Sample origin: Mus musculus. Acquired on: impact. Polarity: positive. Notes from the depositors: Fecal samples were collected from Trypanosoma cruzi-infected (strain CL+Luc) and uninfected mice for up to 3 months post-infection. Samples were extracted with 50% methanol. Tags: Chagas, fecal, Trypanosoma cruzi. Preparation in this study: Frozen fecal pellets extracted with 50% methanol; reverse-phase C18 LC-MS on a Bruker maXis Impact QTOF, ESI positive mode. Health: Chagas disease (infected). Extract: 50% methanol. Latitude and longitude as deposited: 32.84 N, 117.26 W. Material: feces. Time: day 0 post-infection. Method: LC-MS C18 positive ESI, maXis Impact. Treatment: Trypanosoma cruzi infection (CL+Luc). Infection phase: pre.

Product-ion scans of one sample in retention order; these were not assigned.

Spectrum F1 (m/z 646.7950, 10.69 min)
MZ = 117.0976,157.1099,157.1289,175.1391,186.1295,233.1797,313.2036,331.2144,351.2289,371.2446,380.2516,389.2555,409.2699,438.2918,438.7938,447.2956,448.2994,467.3130,467.8164,496.3332,496.8365,505.3377,506.3423,525.3535,563.3801,564.3846,621.4216,622.4255
intensity = 0.46,0.18,0.17,0.37,0.17,0.20,0.21,0.22,0.17,0.21,0.40,0.62,0.48,0.52,0.28,1.00,0.20,0.47,0.19,0.34,0.21,0.71,0.17,0.25,0.59,0.21,0.69,0.25

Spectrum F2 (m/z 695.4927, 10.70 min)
MZ = 115.0824,117.0976,157.1281,175.1391,186.1304,233.1797,361.2221,389.2540,395.2561,409.2690,419.2658,424.2791,438.2906,447.2975,453.2955,467.3138,477.3044,482.3175,505.3370,511.3389,535.3488,563.3790,593.3922,621.4225,651.4328,679.4633,680.4684,692.4738
intensity = 0.40,1.00,0.40,0.67,0.43,0.40,0.46,0.66,0.55,0.41,0.53,0.53,0.56,0.79,0.59,0.53,0.54,0.50,0.80,0.37,0.57,0.52,0.37,0.69,0.61,0.84,0.33,0.85

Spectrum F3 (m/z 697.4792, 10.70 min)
MZ = 117.0976,175.1387,361.2212,380.2488,389.2556,395.2561,409.2705,419.2641,424.2753,438.2917,447.2963,453.2984,467.3144,477.3071,482.3167,496.3337,505.3384,511.3422,511.8395,525.3565,535.3485,540.3609,563.3792,593.3901,621.4196,651.4324,679.4622,697.4799
intensity = 0.09,0.05,0.06,0.05,0.07,0.07,0.06,0.06,0.07,0.07,0.08,0.08,0.06,0.06,0.07,0.06,0.08,0.07,0.04,0.04,0.05,0.04,0.08,0.05,0.10,0.07,0.07,1.00

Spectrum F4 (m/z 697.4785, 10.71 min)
MZ = 117.0975,175.1384,361.2226,366.2361,380.2493,389.2546,395.2561,409.2706,419.2632,424.2753,438.2924,447.2966,453.2973,453.7971,467.3133,467.8141,477.3079,482.3187,496.3308,505.3374,511.3394,535.3480,563.3787,593.3882,621.4210,651.4302,679.4625,697.4790
intensity = 0.09,0.06,0.05,0.04,0.05,0.09,0.07,0.07,0.07,0.08,0.08,0.08,0.08,0.04,0.06,0.04,0.05,0.09,0.04,0.08,0.07,0.04,0.08,0.05,0.08,0.06,0.09,1.00

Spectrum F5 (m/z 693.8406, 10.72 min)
MZ = 99.0872,115.0819,117.0976,175.1381,186.1303,380.2502,389.2546,395.2555,409.2712,419.2661,424.2757,438.2915,447.2962,453.2977,467.3134,477.3063,482.3184,496.3324,505.3380,511.3378,535.3496,540.3577,563.3777,593.3871,621.4191,651.4321,679.4601,692.1373
intensity = 0.42,0.38,1.00,0.68,0.48,0.50,0.79,0.62,0.60,0.78,0.68,0.67,0.99,0.60,0.43,0.55,0.77,0.60,0.80,0.61,0.58,0.44,0.67,0.55,0.77,0.73,0.94,0.40

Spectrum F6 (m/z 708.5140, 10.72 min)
MZ = 99.0876,117.0976,157.1284,175.1376,388.2487,389.2547,405.2477,409.2696,417.2653,438.2915,446.2903,447.2971,463.2902,467.3142,475.3102,496.3348,504.3314,505.3389,533.3523,562.3736,563.3781,621.4218,637.4156,679.4615,695.4562,706.1390,706.4784,706.8154
intensity = 0.54,1.00,0.43,0.68,0.52,0.72,0.58,0.59,0.60,0.59,0.71,0.96,0.47,0.59,0.67,0.43,0.67,0.71,0.50,0.43,0.58,0.75,0.43,0.62,0.60,0.63,0.90,0.53

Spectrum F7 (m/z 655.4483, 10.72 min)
MZ = 99.0869,115.0823,117.0965,157.1288,175.1382,375.2401,389.2489,409.2719,438.2928,447.2935,489.3228,491.3153,496.3358,504.3320,505.3394,518.3432,563.3656,591.3910,621.4175,651.4328,651.7029,651.9476,652.1988,652.4462,652.6941,652.9371,653.4268,655.4440
intensity = 0.19,0.20,0.32,0.16,0.25,0.15,0.22,0.17,0.17,0.29,0.15,0.19,0.15,0.18,0.25,0.18,0.21,0.16,0.25,0.15,0.34,1.00,0.80,0.44,0.29,0.14,0.18,0.79

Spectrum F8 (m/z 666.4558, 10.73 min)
MZ = 117.0969,371.2432,389.2541,409.2686,438.2913,447.2976,467.3143,496.3322,496.8339,505.3355,525.3536,621.4193,648.1135,648.4443,648.7802,662.7867,663.1212,663.4549,663.7891,664.1253,666.4536
intensity = 0.06,0.04,0.05,0.05,0.06,0.06,0.05,0.05,0.04,0.04,0.06,0.05,0.18,0.16,0.07,0.40,1.00,0.83,0.38,0.14,0.31

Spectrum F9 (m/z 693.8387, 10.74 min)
MZ = 117.0972,157.1282,175.1378,186.1283,361.2221,366.2326,380.2490,389.2514,395.2527,409.2712,419.2635,424.2752,438.2898,447.2955,453.2969,467.3114,477.3055,482.3150,496.3321,505.3349,511.3361,535.3458,563.3773,593.3868,621.4145,651.4291,679.4603,692.2211
intensity = 0.82,0.44,0.76,0.35,0.52,0.37,0.46,0.78,0.47,0.54,0.61,0.65,0.57,1.00,0.53,0.52,0.53,0.60,0.46,0.68,0.48,0.45,0.61,0.47,0.62,0.52,0.73,0.35

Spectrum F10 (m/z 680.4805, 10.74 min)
MZ = 115.0822,117.0973,175.1370,389.2532,402.2630,409.2696,431.2821,433.2799,438.2926,447.2923,467.3125,491.3210,496.3306,505.3348,563.3793,607.3983,621.4152,665.4484,677.2098,677.4583,677.7100,677.7943,677.9598,678.1258,678.2112,678.4540,678.7014,678.9487
intensity = 0.15,0.24,0.22,0.17,0.13,0.15,0.17,0.18,0.23,0.25,0.17,0.16,0.15,0.16,0.16,0.15,0.17,0.17,0.16,1.00,0.69,0.37,0.78,0.26,0.50,0.53,0.35,0.33

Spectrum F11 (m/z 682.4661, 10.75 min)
MZ = 117.0970,175.1381,373.2409,375.2360,389.2552,402.2599,409.2698,431.2823,433.2795,438.2890,447.2929,460.3034,467.3116,489.3213,491.3201,496.3323,505.3350,518.3419,563.3769,607.4049,621.4194,665.4467,666.4481,678.9495,679.4581,680.4648,680.9660,682.4681
intensity = 0.06,0.06,0.04,0.04,0.06,0.05,0.07,0.06,0.06,0.04,0.08,0.05,0.06,0.06,0.05,0.05,0.07,0.04,0.05,0.05,0.06,0.06,0.04,0.04,0.07,0.05,0.04,1.00

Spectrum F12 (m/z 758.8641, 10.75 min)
MZ = 99.0871,115.0821,117.0976,133.0918,157.1281,175.1380,233.1770,374.2340,389.2513,432.2732,447.2947,461.2941,490.3123,491.3169,505.3349,519.3334,563.3735,577.3760,621.4179,679.4589,725.4663,737.5031,755.1716,755.5070,755.8439,756.1818,756.5060,757.0067
intensity = 0.48,0.46,1.00,0.38,0.66,0.73,0.39,0.30,0.39,0.29,0.40,0.38,0.34,0.30,0.54,0.34,0.40,0.31,0.35,0.44,0.39,0.40,0.47,0.92,0.71,0.46,0.70,0.35

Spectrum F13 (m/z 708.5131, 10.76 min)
MZ = 99.0874,115.0812,117.0971,157.1268,175.1375,233.1787,380.2489,389.2531,405.2497,409.2694,417.2652,438.2888,446.2913,447.2946,463.2906,467.3135,475.3091,505.3336,533.3469,563.3796,621.4174,679.4589,682.4643,682.7973,695.4546,706.1398,706.4718,706.8104
intensity = 0.38,0.36,0.75,0.38,0.75,0.46,0.41,0.69,0.48,0.52,0.43,0.52,0.50,0.84,0.43,0.49,0.48,0.75,0.46,0.55,0.45,0.66,0.93,0.74,0.50,0.72,1.00,0.72

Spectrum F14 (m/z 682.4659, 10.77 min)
MZ = 115.0806,117.0971,175.1373,373.2402,375.2367,380.2489,389.2531,402.2620,409.2689,431.2803,433.2781,438.2909,447.2934,460.3008,467.3106,489.3209,491.3211,496.3310,505.3345,518.3427,549.3597,563.3758,607.4008,621.4204,665.4435,666.4487,679.4599,682.4648
intensity = 0.04,0.07,0.03,0.04,0.04,0.04,0.06,0.06,0.08,0.05,0.06,0.05,0.08,0.05,0.05,0.04,0.05,0.04,0.05,0.04,0.05,0.05,0.05,0.06,0.06,0.04,0.08,1.00

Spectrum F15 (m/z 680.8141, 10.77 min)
MZ = 117.0966,175.1378,375.2369,389.2509,402.2624,409.2686,431.2816,433.2773,438.2906,447.2947,460.3001,467.3122,489.3233,491.3203,496.3310,505.3370,549.3601,563.3738,607.4004,621.4174,665.4440,677.4576,677.7087,677.7911,677.9597,678.2090,678.4540,678.7005
intensity = 0.46,0.36,0.25,0.30,0.31,0.36,0.32,0.35,0.36,0.44,0.30,0.27,0.29,0.33,0.24,0.44,0.28,0.33,0.31,0.35,0.29,0.90,1.00,0.29,0.83,0.43,0.58,0.36

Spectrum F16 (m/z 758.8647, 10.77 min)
MZ = 87.0506,99.0870,115.0813,117.0970,133.0909,157.1275,175.1385,186.1290,233.1790,389.2522,403.2500,409.2684,432.2704,438.2890,447.2954,461.2917,467.3093,490.3095,505.3356,519.3344,563.3762,621.4165,679.4576,737.4980,755.1752,755.5045,755.8373,756.9932
intensity = 0.37,0.36,0.39,1.00,0.43,0.52,0.88,0.38,0.57,0.33,0.41,0.36,0.36,0.37,0.61,0.57,0.42,0.40,0.48,0.36,0.49,0.46,0.47,0.40,0.49,0.64,0.56,0.38

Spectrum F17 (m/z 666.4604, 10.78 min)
MZ = 115.0812,117.0971,175.1379,313.2009,380.2490,380.7486,389.2539,409.2660,409.7714,438.2930,438.7917,447.2952,467.3100,467.8119,496.3347,505.3363,525.3540,554.3772,563.3760,621.4190,648.1096,648.4423,662.7859,663.1177,663.4531,663.7906,664.1196,666.4524
intensity = 0.17,0.30,0.22,0.19,0.21,0.16,0.34,0.26,0.20,0.33,0.15,0.40,0.44,0.20,0.25,0.36,0.22,0.17,0.30,0.39,0.30,0.30,0.40,0.97,1.00,0.30,0.18,0.91

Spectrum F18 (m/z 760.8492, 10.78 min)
MZ = 87.0516,99.0875,117.0962,151.0909,157.1275,175.1381,374.2288,380.2480,389.2511,402.2601,409.2666,432.2704,438.2900,447.2935,461.2910,467.3095,490.3156,490.8153,496.3295,505.3348,519.3323,519.8366,548.3589,563.3797,621.4167,679.4578,737.4986,760.8492
intensity = 0.05,0.04,0.07,0.04,0.05,0.06,0.04,0.04,0.05,0.04,0.04,0.05,0.04,0.06,0.05,0.04,0.05,0.04,0.04,0.06,0.06,0.04,0.05,0.04,0.04,0.06,0.05,1.00

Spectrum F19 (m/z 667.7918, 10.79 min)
MZ = 117.0971,175.1364,186.1287,233.1790,351.2259,371.2449,380.2487,389.2540,409.2690,409.7701,429.2824,438.2903,447.2930,467.3114,467.8119,496.3292,496.8343,505.3340,525.3523,525.8528,554.3731,563.3781,621.4186,648.1089,648.4420,665.9590,666.2106,667.7909
intensity = 0.10,0.05,0.05,0.05,0.05,0.05,0.07,0.10,0.10,0.05,0.05,0.12,0.14,0.10,0.06,0.10,0.05,0.11,0.09,0.05,0.06,0.11,0.11,0.05,0.08,0.05,0.09,1.00

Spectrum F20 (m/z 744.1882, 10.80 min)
MZ = 87.0518,117.0963,157.1271,175.1377,233.1796,389.2534,409.2700,410.2622,438.2896,439.2815,447.2911,449.2744,453.2901,467.3099,468.3014,497.3244,505.3360,526.3447,563.3752,621.4199,679.4568,681.4415,737.5040,739.4806,740.4948,740.8311,741.1679,741.5036
intensity = 0.36,1.00,0.49,0.78,0.51,0.40,0.30,0.32,0.43,0.48,0.58,0.36,0.35,0.40,0.34,0.31,0.37,0.33,0.37,0.43,0.48,0.33,0.58,0.35,0.43,0.64,0.77,0.49

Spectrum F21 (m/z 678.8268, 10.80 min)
MZ = 117.0965,175.1371,186.1290,373.2401,375.2378,380.2487,389.2530,402.2611,409.2675,431.2802,433.2783,438.2891,447.2913,460.3041,467.3119,489.3229,491.3189,496.3349,505.3333,518.3436,525.3521,549.3604,563.3769,607.4003,621.4152,665.4454,676.9650,677.2153
intensity = 0.97,0.69,0.44,0.57,0.56,0.56,0.73,0.72,0.69,0.74,0.78,0.81,1.00,0.65,0.64,0.64,0.66,0.56,0.74,0.61,0.41,0.57,0.63,0.79,0.69,0.84,0.40,0.55

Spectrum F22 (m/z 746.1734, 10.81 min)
MZ = 99.0875,117.0971,157.1262,175.1374,233.1756,381.2407,389.2524,409.2688,410.2607,417.2685,438.2937,439.2791,447.2951,467.3057,468.2997,475.3084,497.3206,505.3344,526.3436,555.3620,563.3747,584.3832,621.4177,679.4589,681.4391,737.4974,739.4764,746.1740
intensity = 0.04,0.07,0.04,0.05,0.03,0.04,0.06,0.04,0.06,0.03,0.06,0.06,0.06,0.03,0.07,0.03,0.06,0.05,0.05,0.04,0.06,0.04,0.05,0.05,0.04,0.06,0.04,1.00

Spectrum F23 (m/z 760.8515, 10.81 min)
MZ = 99.0860,115.0808,117.0974,133.0924,151.0911,157.1260,175.1385,313.2039,374.2309,380.2476,403.2491,409.2686,432.2738,438.2870,447.2967,461.2959,467.3086,490.3157,505.3340,519.3340,548.3536,563.3743,577.3757,621.4156,679.4589,725.4709,737.4960,760.8494
intensity = 0.04,0.04,0.08,0.04,0.04,0.05,0.05,0.04,0.04,0.05,0.06,0.06,0.07,0.05,0.08,0.09,0.05,0.05,0.06,0.05,0.05,0.04,0.05,0.05,0.06,0.05,0.06,1.00

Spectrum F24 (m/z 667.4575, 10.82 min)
MZ = 117.0974,175.1385,186.1296,233.1792,313.2025,331.2128,351.2290,371.2401,380.2498,389.2525,409.2699,409.7722,438.2915,438.7913,447.2950,467.3132,467.8137,496.3329,496.8353,505.3375,525.3507,554.3760,563.3781,564.3807,621.4191,622.4180,665.9553,667.4569
intensity = 0.08,0.05,0.04,0.03,0.03,0.03,0.03,0.04,0.07,0.11,0.09,0.05,0.11,0.06,0.14,0.09,0.04,0.07,0.04,0.11,0.05,0.04,0.09,0.03,0.09,0.04,0.04,1.00

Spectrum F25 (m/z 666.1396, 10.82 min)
MZ = 117.0973,157.1273,175.1374,186.1301,233.1796,313.2023,331.2136,351.2292,380.2487,389.2538,409.2688,409.7729,438.2904,438.7903,447.2946,467.3106,467.8141,487.3246,496.3329,496.8331,505.3353,525.3544,563.3766,621.4202,622.4225,662.7847,663.1177,663.4560
intensity = 0.65,0.23,0.36,0.22,0.29,0.32,0.27,0.27,0.44,0.71,0.63,0.26,0.64,0.29,1.00,0.62,0.27,0.23,0.50,0.22,0.79,0.29,0.82,0.74,0.26,0.42,0.43,0.29

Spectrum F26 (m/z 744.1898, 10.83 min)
MZ = 99.0873,115.0804,117.0972,157.1263,175.1378,233.1792,380.2457,389.2534,410.2582,438.2894,439.2828,447.2931,449.2775,467.3109,468.3021,497.3224,505.3360,563.3790,621.4199,623.3999,679.4615,681.4412,737.5013,739.4854,740.4945,740.8361,741.1719,741.5042
intensity = 0.48,0.28,1.00,0.37,0.70,0.41,0.28,0.36,0.38,0.33,0.28,0.46,0.31,0.35,0.35,0.41,0.59,0.43,0.56,0.29,0.46,0.34,0.52,0.38,0.42,0.50,0.40,0.40

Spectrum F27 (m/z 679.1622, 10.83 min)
MZ = 117.0970,157.1285,175.1382,233.1792,373.2422,375.2374,380.2488,389.2517,402.2624,409.2682,431.2829,433.2779,438.2917,447.2944,460.3044,467.3118,489.3228,491.3193,496.3310,505.3360,518.3447,549.3624,563.3770,607.4019,621.4200,665.4437,677.2149,677.4605
intensity = 0.51,0.35,0.53,0.40,0.38,0.51,0.48,0.63,0.49,0.45,0.73,0.54,0.58,0.79,0.63,0.59,0.51,0.49,0.32,0.56,0.44,0.42,0.50,0.45,0.60,0.61,0.46,1.00

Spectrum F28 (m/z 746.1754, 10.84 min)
MZ = 99.0867,117.0968,157.1274,175.1378,381.2402,389.2533,409.2684,410.2571,438.2890,439.2818,439.7822,447.2945,467.3103,468.3021,468.8036,496.3295,497.3202,505.3354,525.3539,526.3419,555.3641,563.3792,584.3900,621.4183,679.4639,737.5070,739.4821,746.1750
intensity = 0.04,0.06,0.04,0.05,0.04,0.05,0.06,0.05,0.06,0.06,0.04,0.07,0.06,0.07,0.04,0.04,0.06,0.04,0.04,0.07,0.05,0.05,0.04,0.06,0.07,0.06,0.04,1.00

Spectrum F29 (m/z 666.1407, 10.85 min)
MZ = 117.0973,175.1387,186.1292,313.2015,331.2127,351.2271,371.2430,380.2500,380.7516,389.2539,409.2693,409.7712,438.2918,438.7933,447.2955,448.2985,467.3098,467.8141,496.3319,496.8367,505.3357,525.3533,554.3743,563.3768,564.3828,621.4204,622.4235,663.1211
intensity = 0.54,0.37,0.30,0.25,0.29,0.27,0.25,0.42,0.23,0.74,0.60,0.31,0.62,0.31,1.00,0.28,0.55,0.29,0.51,0.26,0.88,0.31,0.24,0.73,0.24,0.78,0.31,0.26

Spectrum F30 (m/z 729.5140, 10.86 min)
MZ = 99.0878,117.0978,157.1273,175.1383,186.1301,233.1797,388.2465,389.2558,405.2480,409.2717,417.2659,438.2910,446.2880,447.2965,460.3058,467.3122,475.3084,504.3310,505.3381,533.3513,621.4201,637.4145,679.4626,695.4517,726.1612,726.4919,726.8315,727.4781
intensity = 0.57,1.00,0.49,1.00,0.49,0.47,0.55,0.71,0.54,0.48,0.56,0.61,0.62,0.79,0.47,0.50,0.57,0.55,0.75,0.49,0.62,0.56,0.71,0.47,0.73,0.85,0.54,0.66

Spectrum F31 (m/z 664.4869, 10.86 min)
MZ = 117.0971,157.1103,175.1387,186.1294,233.1802,313.2019,331.2133,351.2283,380.2496,389.2541,409.2708,409.7717,438.2911,438.7942,447.2955,448.2998,467.3110,467.8154,496.3329,496.8357,505.3375,525.3538,525.8557,554.3742,563.3773,564.3831,621.4190,622.4260
intensity = 0.58,0.28,0.42,0.29,0.27,0.31,0.29,0.39,0.63,0.94,0.78,0.27,0.83,0.35,1.00,0.28,0.80,0.35,0.63,0.27,0.98,0.47,0.26,0.33,0.76,0.26,0.88,0.27

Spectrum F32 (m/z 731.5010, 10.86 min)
MZ = 99.0879,117.0976,175.1390,380.2506,388.2476,389.2547,405.2499,409.2705,417.2672,438.2929,446.2892,447.2958,467.3097,467.8148,475.3076,475.8102,496.3324,504.3286,504.8313,505.3348,525.3536,533.3472,563.3802,579.3707,621.4199,679.4635,695.4574,731.5007
intensity = 0.04,0.07,0.06,0.05,0.04,0.06,0.05,0.05,0.05,0.06,0.06,0.07,0.05,0.04,0.06,0.03,0.04,0.05,0.04,0.07,0.03,0.04,0.05,0.04,0.05,0.07,0.05,1.00

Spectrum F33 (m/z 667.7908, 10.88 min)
MZ = 117.0968,175.1374,186.1283,313.2019,331.2116,351.2274,371.2430,380.2491,380.7508,389.2520,409.2682,409.7705,438.2901,438.7909,447.2942,448.2979,467.3103,467.8120,496.3296,496.8332,505.3358,525.3517,525.8549,554.3734,563.3759,621.4169,622.4217,667.7900
intensity = 0.06,0.04,0.03,0.03,0.03,0.03,0.03,0.06,0.02,0.07,0.08,0.03,0.08,0.04,0.11,0.03,0.08,0.04,0.06,0.03,0.08,0.05,0.03,0.03,0.07,0.09,0.03,1.00

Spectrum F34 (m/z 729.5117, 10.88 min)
MZ = 99.0867,115.0813,117.0963,157.1269,175.1373,233.1786,380.2463,388.2440,389.2544,405.2475,409.2680,417.2656,438.2907,446.2854,447.2921,463.2877,475.3063,504.3317,505.3356,525.3545,533.3500,563.3776,621.4183,637.4106,679.4576,695.4527,726.4898,726.8274
intensity = 0.45,0.37,1.00,0.63,0.76,0.42,0.47,0.46,0.40,0.48,0.57,0.61,0.51,0.70,0.72,0.41,0.58,0.44,0.71,0.38,0.47,0.63,0.67,0.42,0.76,0.49,0.59,0.41

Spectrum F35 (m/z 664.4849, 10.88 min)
MZ = 117.0971,157.1269,175.1377,186.1289,233.1788,313.2017,331.2106,351.2283,371.2433,380.2482,389.2522,409.2684,409.7686,438.2895,438.7918,447.2945,467.3099,467.8116,496.3297,496.8309,505.3359,506.3381,525.3521,554.3729,563.3768,583.3933,621.4177,622.4225
intensity = 0.53,0.23,0.37,0.26,0.27,0.32,0.25,0.24,0.28,0.48,0.85,0.68,0.27,0.70,0.35,1.00,0.69,0.36,0.54,0.29,0.88,0.22,0.41,0.26,0.70,0.23,0.78,0.28

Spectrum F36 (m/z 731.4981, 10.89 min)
MZ = 99.0871,117.0968,157.1274,175.1378,186.1286,380.2476,388.2462,389.2524,405.2470,409.2685,417.2668,438.2892,446.2863,447.2928,463.2895,467.3105,475.3054,496.3305,504.3273,505.3316,525.3521,533.3502,563.3764,621.4182,637.4148,679.4592,695.4576,731.4982
intensity = 0.04,0.07,0.04,0.05,0.04,0.04,0.05,0.05,0.05,0.07,0.05,0.06,0.08,0.09,0.04,0.05,0.06,0.04,0.05,0.06,0.04,0.04,0.06,0.07,0.04,0.07,0.04,1.00

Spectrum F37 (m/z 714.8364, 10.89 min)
MZ = 115.0809,117.0971,157.1276,175.1373,186.1288,380.2491,389.2530,409.2677,419.2619,424.2750,438.2913,447.2910,453.2942,467.3108,477.3026,496.3337,505.3368,511.3364,563.3728,593.3853,621.4141,651.4312,679.4625,709.4681,711.4812,711.8164,712.1520,712.4892
intensity = 0.31,0.62,0.31,0.54,0.34,0.32,0.42,0.35,0.39,0.37,0.35,0.50,0.38,0.45,0.33,0.32,0.44,0.35,0.38,0.41,0.40,0.34,0.41,0.34,0.73,1.00,0.56,0.37

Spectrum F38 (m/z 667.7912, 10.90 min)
MZ = 117.0970,175.1382,186.1284,313.2023,331.2122,351.2281,371.2437,380.2489,380.7507,389.2528,409.2691,409.7709,438.2903,438.7913,447.2944,448.2983,467.3101,467.8120,496.3315,496.8328,505.3355,525.3510,525.8553,554.3706,563.3761,621.4185,622.4225,667.7909
intensity = 0.05,0.03,0.03,0.03,0.02,0.03,0.03,0.05,0.03,0.08,0.07,0.03,0.08,0.04,0.09,0.02,0.07,0.03,0.06,0.02,0.08,0.04,0.03,0.03,0.07,0.08,0.03,1.00

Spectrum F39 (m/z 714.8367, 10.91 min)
MZ = 99.0866,117.0970,157.1271,175.1387,361.2237,389.2542,395.2542,409.2666,419.2672,424.2740,438.2891,447.2949,453.2936,467.3093,477.3044,482.3170,505.3343,535.3461,540.3566,563.3784,593.3886,621.4229,651.4299,667.7944,679.4617,709.4712,711.4811,711.8159
intensity = 0.42,1.00,0.54,0.75,0.42,0.63,0.53,0.42,0.58,0.52,0.77,0.68,0.54,0.58,0.49,0.44,0.52,0.40,0.45,0.66,0.46,0.58,0.46,0.42,0.56,0.76,0.66,0.83

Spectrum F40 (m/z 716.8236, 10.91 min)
MZ = 117.0965,361.2228,380.2509,389.2528,395.2548,409.2689,424.2739,438.2936,447.2933,453.2952,467.3098,477.3046,482.3154,496.3313,505.3353,511.3401,540.3573,563.3771,621.4199,651.4307,679.4568,709.4727,713.9827,714.2358,714.4817,714.7394,714.9810,716.8248
intensity = 0.05,0.05,0.06,0.06,0.06,0.07,0.07,0.07,0.08,0.09,0.06,0.06,0.08,0.05,0.06,0.07,0.05,0.06,0.06,0.06,0.06,0.07,0.13,0.12,0.10,0.07,0.07,1.00

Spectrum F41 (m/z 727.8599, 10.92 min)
MZ = 99.0867,117.0969,157.1277,175.1382,380.2484,388.2448,389.2506,405.2478,409.2682,417.2660,438.2907,446.2892,447.2938,463.2888,475.3083,504.3282,505.3342,533.3492,563.3763,621.4186,637.4153,679.4633,695.4547,724.7466,724.9933,725.2396,725.4907,726.1588
intensity = 0.42,0.76,0.45,0.59,0.43,0.41,0.54,0.41,0.51,0.52,0.51,0.66,0.73,0.41,0.66,0.44,0.61,0.45,0.43,0.47,0.41,0.56,0.45,0.43,0.68,0.90,1.00,0.40

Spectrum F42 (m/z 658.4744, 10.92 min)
MZ = 115.0809,117.0965,157.1276,175.1379,233.1791,313.2027,331.2097,351.2299,380.2506,389.2518,409.2691,438.2919,438.7911,447.2931,467.3139,496.3340,505.3354,525.3545,526.3431,563.3758,621.4142,655.4451,655.6962,655.9452,656.1974,656.4424,656.6968,656.9432
intensity = 0.15,0.37,0.12,0.22,0.16,0.12,0.12,0.14,0.22,0.34,0.22,0.22,0.18,0.36,0.33,0.17,0.38,0.18,0.11,0.30,0.32,0.69,1.00,0.88,0.68,0.36,0.24,0.15

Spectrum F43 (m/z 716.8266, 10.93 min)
MZ = 117.0972,175.1392,361.2235,366.2353,389.2558,395.2568,409.2717,419.2649,424.2771,438.2924,447.2972,453.2969,467.3135,477.3063,482.3163,482.8197,496.3352,505.3377,511.3395,563.3788,621.4218,679.4623,709.4763,713.9880,714.2374,714.4865,714.7363,716.8267
intensity = 0.08,0.05,0.05,0.05,0.06,0.07,0.05,0.06,0.08,0.09,0.07,0.08,0.07,0.06,0.07,0.05,0.06,0.08,0.05,0.05,0.06,0.06,0.07,0.09,0.12,0.11,0.07,1.00

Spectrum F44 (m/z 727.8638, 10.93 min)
MZ = 117.0975,175.1386,233.1792,388.2477,389.2528,405.2505,409.2707,417.2659,438.2917,446.2905,447.2956,463.2932,467.3151,475.3100,504.3301,505.3384,533.3509,563.3788,621.4214,637.4155,679.4642,695.4567,724.7469,724.9933,725.2495,725.4918,725.7469,725.8253
intensity = 0.58,0.48,0.44,0.46,0.48,0.40,0.51,0.41,0.46,0.50,0.65,0.43,0.57,0.60,0.65,0.62,0.51,0.54,0.57,0.38,0.54,0.39,0.54,0.77,0.68,1.00,0.42,0.48

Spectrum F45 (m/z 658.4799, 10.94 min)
MZ = 115.0822,117.0977,157.1103,175.1378,233.1789,313.2029,351.2281,380.2496,389.2552,409.2720,438.2919,438.7931,447.2958,467.3131,468.3111,487.3248,496.3346,496.8325,505.3354,563.3755,621.4204,655.4469,655.7001,655.9477,656.1991,656.4496,656.6945,656.9403
intensity = 0.15,0.32,0.10,0.27,0.14,0.10,0.13,0.22,0.24,0.19,0.22,0.11,0.33,0.22,0.12,0.10,0.20,0.10,0.25,0.20,0.21,0.71,1.00,0.80,0.57,0.32,0.18,0.18

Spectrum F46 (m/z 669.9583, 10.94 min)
MZ = 667.4589,667.7936,668.1282
intensity = 0.87,1.00,0.64

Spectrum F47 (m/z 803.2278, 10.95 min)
MZ = 99.0877,117.0975,175.1380,186.1303,380.2510,389.2548,409.2709,438.2917,438.7945,447.2952,467.3120,467.8120,496.3331,496.8346,505.3355,525.3554,554.3757,554.8775,563.3764,583.3965,621.4203,679.4629,737.5063,779.5306,779.8703,780.2003,795.5448,803.2262
intensity = 0.07,0.10,0.11,0.08,0.09,0.09,0.14,0.18,0.10,0.12,0.15,0.07,0.16,0.08,0.12,0.13,0.14,0.07,0.07,0.07,0.10,0.12,0.12,0.09,0.10,0.08,0.11,1.00

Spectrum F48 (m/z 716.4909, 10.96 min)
MZ = 117.0975,175.1389,389.2535,395.2532,409.2726,419.2649,424.2780,438.2903,447.2944,453.2975,467.3112,477.3062,482.3164,496.3308,505.3373,511.3371,540.3575,563.3814,593.3878,621.4193,651.4317,679.4647,709.4718,713.9862,714.2354,714.4900,714.7361,716.4911
intensity = 0.06,0.03,0.05,0.03,0.04,0.04,0.04,0.05,0.05,0.05,0.04,0.03,0.05,0.03,0.04,0.04,0.04,0.04,0.03,0.04,0.04,0.04,0.04,0.05,0.07,0.05,0.04,1.00

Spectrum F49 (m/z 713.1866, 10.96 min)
MZ = 117.0970,157.1285,175.1374,233.1800,361.2219,380.2516,389.2550,395.2548,409.2694,419.2646,424.2745,438.2926,447.2964,453.2957,467.3122,477.3057,482.3174,496.3326,505.3357,511.3363,535.3472,540.3577,563.3778,593.3887,621.4187,651.4286,679.4596,709.4762
intensity = 0.84,0.47,0.80,0.52,0.48,0.60,0.84,0.61,0.67,0.74,0.82,0.67,0.92,1.00,0.75,0.57,0.76,0.57,0.71,0.62,0.47,0.62,0.77,0.50,0.80,0.62,0.82,0.76

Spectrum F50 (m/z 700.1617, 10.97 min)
MZ = 117.0971,157.1271,175.1385,226.9557,389.2538,402.2628,409.2695,431.2821,433.2782,438.2936,447.2962,460.3011,467.3115,489.3227,491.3197,496.3336,505.3399,518.3419,563.3812,621.4166,665.4438,679.4629,682.4631,696.8102,697.1430,697.4711,697.8141,698.4539
intensity = 0.73,0.46,0.50,0.31,0.40,0.30,0.42,0.44,0.43,0.55,0.45,0.30,0.29,0.42,0.31,0.34,0.50,0.27,0.38,0.34,0.33,0.37,0.38,0.86,1.00,0.61,0.34,0.35

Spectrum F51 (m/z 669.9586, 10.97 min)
MZ = 667.4577,667.7922,668.1270
intensity = 0.85,1.00,0.62
